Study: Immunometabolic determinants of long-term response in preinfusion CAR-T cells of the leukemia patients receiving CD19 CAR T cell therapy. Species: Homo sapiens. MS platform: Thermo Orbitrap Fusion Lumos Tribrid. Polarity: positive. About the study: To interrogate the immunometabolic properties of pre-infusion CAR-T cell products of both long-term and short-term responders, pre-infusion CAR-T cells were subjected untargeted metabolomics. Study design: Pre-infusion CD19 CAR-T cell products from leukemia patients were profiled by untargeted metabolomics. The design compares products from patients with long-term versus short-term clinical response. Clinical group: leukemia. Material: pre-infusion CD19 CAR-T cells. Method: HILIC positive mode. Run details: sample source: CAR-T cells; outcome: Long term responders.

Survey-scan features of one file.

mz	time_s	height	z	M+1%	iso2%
99.055	556	3.9e5	-	-	-
81.045	556	3.3e5	-	-	-
140.082	556	2.2e5	-	-	-
197.103	556	1.7e5	-	-	-
196.119	556	1.3e5	-	-	-
178.109	556	1.1e5	-	-	-
112.087	556	1.0e5	-	-	-
124.052	556	5.8e5	-	-	-
137.082	556	2.1e5	-	-	-
262.907	556	1.6e5	-	-	-
99.068	556	1.2e5	-	-	-
277.103	557	5.9e5	1	13	-
96.044	557	4.3e5	-	-	-
142.948	557	4.0e5	-	-	-
428.037	557	3.4e5	1	11	-
164.008	557	3.2e5	-	-	-
262.051	557	2.9e5	-	-	-
165.051	557	2.9e5	-	-	-
293.908	557	2.3e5	-	-	-
275.935	557	2.0e5	-	-	-
324.928	557	1.4e5	-	-	-
332.885	557	1.4e5	-	-	-
185.990	557	9.5e4	-	-	-
584.089	559	4.9e5	1	15	-
589.044	559	3.2e5	1	18	-
426.992	559	2.5e5	-	-	-
87.092	559	7.4e5	-	-	-
99.055	559	3.2e5	-	-	-
422.036	559	1.5e5	-	-	-
122.071	559	1.5e5	-	-	-
126.103	559	9.6e4	-	-	-
123.055	560	4.6e5	-	-	-
96.044	560	3.6e5	-	-	-
142.939	560	1.4e5	-	-	-
97.076	561	3.3e5	-	-	-
104.071	561	2.5e5	-	-	-
356.076	561	1.9e5	-	-	-
99.055	562	3.4e5	-	-	-
444.032	562	1.4e5	-	-	-
85.076	565	1.8e5	-	-	-
340.081	565	1.0e5	-	-	-
124.052	566	5.5e5	-	-	-
83.060	566	4.8e5	-	-	-
96.044	566	4.2e5	-	-	-
206.055	566	3.6e5	1	7	-
104.071	566	2.5e5	-	-	-
399.144	566	2.4e5	-	-	-
291.130	566	1.4e5	-	-	-
137.071	566	1.1e5	-	-	-
137.082	566	1.1e5	-	-	-
123.055	568	6.3e5	-	-	-
129.102	568	4.7e5	-	-	-
90.091	568	4.4e5	-	-	-
185.077	568	2.9e5	-	-	-
262.907	568	1.5e5	-	-	-
122.096	569	6.3e5	-	-	-
123.055	569	4.4e5	-	-	-
96.044	571	3.0e5	-	-	-
123.055	571	4.3e5	-	-	-
90.091	574	3.1e5	-	-	-
140.082	575	2.0e5	-	-	-
197.103	575	1.9e5	-	-	-
137.082	575	1.3e5	-	-	-
100.063	575	1.2e5	-	-	-
179.093	575	1.1e5	-	-	-
99.068	575	1.0e5	-	-	-
196.119	575	9.8e4	-	-	-
163.098	575	9.6e4	-	-	-
83.060	576	3.6e5	-	-	-
96.044	576	2.9e5	-	-	-
74.096	576	7.2e5	-	-	-
123.055	576	4.1e5	-	-	-
97.076	576	2.7e5	-	-	-
217.105	576	1.8e5	-	-	-
124.087	582	8.3e5	-	-	-
123.055	582	4.3e5	-	-	-
266.036	586	9.9e5	1	27	24
259.957	586	9.8e5	1	10	12
124.052	586	9.8e5	1	8	-
203.007	586	9.5e5	-	-	-
181.029	586	8.9e5	-	-	-
130.159	586	8.9e5	-	-	-
183.062	586	8.7e5	-	-	-
307.063	586	7.6e5	1	32	29
284.047	586	7.4e5	1	22	23
90.091	586	5.3e5	-	-	-
157.975	586	5.1e5	-	-	-
143.036	586	4.6e5	-	-	-
158.012	586	4.5e5	-	-	-
282.014	586	4.4e5	1	16	15
83.060	586	4.2e5	-	-	-
202.056	586	4.1e5	-	-	-
299.986	586	3.9e5	-	-	-
345.018	586	3.9e5	1	29	-
139.988	586	3.5e5	-	-	-
155.974	586	3.5e5	-	-	-
113.071	586	3.2e5	-	-	-
186.043	586	3.1e5	-	-	-
160.045	586	3.0e5	-	-	-
200.023	586	3.0e5	-	-	-
